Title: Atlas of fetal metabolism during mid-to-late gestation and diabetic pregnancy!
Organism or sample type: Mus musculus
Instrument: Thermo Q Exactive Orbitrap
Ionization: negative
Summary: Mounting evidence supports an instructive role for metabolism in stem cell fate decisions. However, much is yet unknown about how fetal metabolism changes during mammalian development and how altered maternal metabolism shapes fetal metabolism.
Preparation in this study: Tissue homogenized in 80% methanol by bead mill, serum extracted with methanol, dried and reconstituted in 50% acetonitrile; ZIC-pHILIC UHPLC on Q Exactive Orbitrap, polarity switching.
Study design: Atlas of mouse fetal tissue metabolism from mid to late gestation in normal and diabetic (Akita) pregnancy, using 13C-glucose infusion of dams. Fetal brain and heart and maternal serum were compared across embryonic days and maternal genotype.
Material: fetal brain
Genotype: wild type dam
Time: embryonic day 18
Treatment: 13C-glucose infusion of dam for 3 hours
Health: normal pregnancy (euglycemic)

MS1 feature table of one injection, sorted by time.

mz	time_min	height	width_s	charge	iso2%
237.0543	3.40	1.4e4	20	-	-
136.0061	3.40	1.4e4	20	-	-
160.0237	3.40	1.4e4	94	-	-
208.0277	3.40	1.3e4	23	-	-
278.0408	3.40	1.3e4	42	-	-
111.0317	3.40	1.2e4	33	-	-
225.0869	3.40	1.1e4	49	-	-
640.2769	3.40	1.1e4	23	-	-
110.9876	3.40	1.0e4	33	-	-
398.8718	3.40	9.8e3	49	-	-
112.9978	3.40	9.7e3	33	-	-
322.0762	3.45	1.4e5	45	1	-
400.0533	3.45	1.3e5	39	1	-
429.1900	3.45	1.2e5	39	1	-
132.0111	3.45	1.2e5	36	-	-
215.0664	3.45	5.4e4	46	1	-
459.1950	3.45	4.9e4	32	-	-
451.1721	3.45	4.6e4	49	-	-
90.0174	3.45	3.8e4	36	-	-
321.0798	3.45	3.8e4	49	-	-
254.0796	3.45	3.5e4	36	-	-
445.1988	3.45	3.3e4	32	-	-
470.0445	3.45	2.3e4	33	-	-
257.9240	3.45	1.9e4	250	-	-
478.0303	3.45	1.9e4	29	-	-
346.0482	3.45	1.7e4	33	-	-
481.1769	3.45	1.4e4	23	-	-
382.1282	3.45	1.3e4	13	-	-
314.1352	3.45	1.2e4	40	-	-
473.1537	3.45	9.3e3	20	-	-
412.9854	3.45	9.2e3	53	-	-
88.0390	3.51	6.3e4	55	-	-
218.1136	3.51	5.4e4	45	-	-
146.0808	3.51	4.9e4	52	-	-
256.0586	3.51	3.0e4	46	-	-
219.1000	3.51	2.4e4	45	-	-
184.9530	3.51	2.4e4	62	-	-
244.0991	3.51	1.6e4	45	-	-
256.0766	3.51	1.6e4	29	-	-
344.0580	3.51	1.6e4	39	-	-
218.0827	3.51	1.4e4	42	-	-
73.0281	3.56	9.2e4	84	-	-
218.1903	3.56	6.2e4	45	-	-
188.0553	3.56	5.3e4	42	-	-
218.1113	3.56	4.6e4	29	-	-
256.0931	3.56	3.1e4	39	-	-
221.0292	3.56	2.4e4	23	-	-
218.1168	3.56	2.2e4	26	-	-
207.0866	3.56	1.9e4	36	-	-
440.1400	3.56	1.4e4	16	-	-
71.0484	3.56	1.2e4	36	-	-
323.1090	3.56	1.1e4	23	-	-
444.2013	3.56	1.1e4	20	-	-
165.0546	3.56	1.0e4	19	-	-
189.0327	3.56	1.0e4	26	-	-
218.0190	3.62	6.0e4	61	-	-
180.0403	3.62	4.9e4	38	-	-
243.1343	3.62	3.0e4	78	-	-
243.0801	3.62	2.8e4	45	-	-
409.1818	3.62	1.6e4	19	-	-
133.0596	3.62	1.6e4	29	-	-
344.1456	3.62	1.4e4	42	-	-
244.1295	3.62	1.3e4	45	-	-
186.9643	3.62	9.7e3	29	-	-
94.9822	3.62	9.6e3	13	-	-
164.0011	3.67	1.4e5	29	-	-
180.0325	3.67	1.3e5	48	1	-
408.1138	3.67	9.5e4	26	-	-
276.9310	3.67	6.3e4	183	-	-
144.0652	3.67	2.7e4	64	-	-
120.9951	3.67	1.4e4	35	-	-
178.0711	3.67	1.2e4	113	-	-
435.1971	3.67	1.2e4	26	-	-
261.1490	3.67	1.1e4	107	-	-
183.0277	3.72	1.2e5	29	-	-
379.0145	3.72	1.0e5	35	1	-
210.9851	3.72	3.5e4	99	-	-
394.0916	3.72	2.7e4	19	-	-
110.9743	3.72	2.6e4	16	-	-
116.9057	3.72	9.4e3	81	-	-
166.0724	3.78	9.1e4	29	-	-
166.0094	3.78	6.9e4	42	-	-
165.9942	3.78	6.0e4	23	-	-
371.0336	3.78	2.7e4	42	-	-
489.1012	3.78	2.6e4	22	-	-
202.0712	3.78	2.5e4	48	-	-
355.0604	3.78	2.4e4	32	-	-
461.9665	3.78	2.3e4	25	-	-
341.9787	3.78	2.3e4	35	-	-
306.0259	3.78	2.2e4	22	-	-
301.0717	3.78	1.8e4	19	-	-
166.0017	3.78	1.4e4	22	-	-
122.0233	3.78	1.4e4	100	-	-
164.9829	3.78	1.3e4	100	-	-
250.9778	3.78	1.1e4	32	-	-
177.0910	3.78	1.0e4	75	-	-
139.9742	3.78	9.3e3	23	-	-
187.9988	3.83	1.3e5	35	-	-
377.1049	3.83	1.0e5	32	-	-
190.0168	3.83	9.4e4	38	-	-
